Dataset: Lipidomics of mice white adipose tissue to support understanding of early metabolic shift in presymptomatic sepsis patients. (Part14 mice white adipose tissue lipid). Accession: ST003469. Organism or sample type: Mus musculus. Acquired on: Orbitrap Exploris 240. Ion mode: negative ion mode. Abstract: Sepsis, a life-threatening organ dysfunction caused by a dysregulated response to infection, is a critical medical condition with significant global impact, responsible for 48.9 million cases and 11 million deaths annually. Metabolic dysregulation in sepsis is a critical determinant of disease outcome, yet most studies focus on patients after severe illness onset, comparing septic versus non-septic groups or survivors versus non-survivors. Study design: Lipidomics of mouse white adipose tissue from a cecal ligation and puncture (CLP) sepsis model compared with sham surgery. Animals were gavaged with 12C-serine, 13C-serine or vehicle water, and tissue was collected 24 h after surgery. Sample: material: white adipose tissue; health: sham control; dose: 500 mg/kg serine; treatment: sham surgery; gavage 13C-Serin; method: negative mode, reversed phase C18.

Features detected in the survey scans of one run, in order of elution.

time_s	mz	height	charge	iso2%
498	1145.094	2.8e5	-	-
498	1103.051	2.0e5	1	43
498	684.497	6.4e5	1	-
498	920.517	4.0e5	1	-
498	902.115	2.9e5	-	-
498	239.903	2.5e5	-	-
498	629.384	2.3e5	1	-
499	858.547	8.2e5	1	13
499	1057.044	3.2e5	1	39
499	646.481	2.3e5	-	-
500	1146.097	3.2e5	-	-
500	780.531	2.7e5	1	-
500	879.124	2.4e5	-	-
500	988.503	2.1e5	-	-
500	713.145	2.0e5	-	-
500	896.563	3.9e5	1	18
500	758.192	2.8e5	-	-
500	1131.133	2.5e5	1	86
500	759.188	2.5e5	1	-
500	640.277	2.0e5	1	-
500	557.423	2.0e5	1	-
500	1101.051	1.9e5	1	-
501	595.099	5.7e5	1	41
501	445.084	3.6e5	1	24
501	1085.127	4.9e5	1	89
501	630.249	3.1e5	1	37
501	491.359	2.2e5	-	-
501	1492.077	2.1e5	1	-
501	958.535	2.0e5	1	-
502	757.191	3.9e5	-	-
502	967.173	2.4e5	1	71
502	892.442	2.3e5	1	37
502	908.487	2.0e5	1	39
503	628.251	3.3e5	-	-
503	877.122	3.2e5	1	-
503	1006.427	2.2e5	1	-
503	814.500	1.4e6	1	16
503	876.470	8.8e5	1	-
503	636.278	4.5e5	1	69
503	882.487	3.3e5	1	28
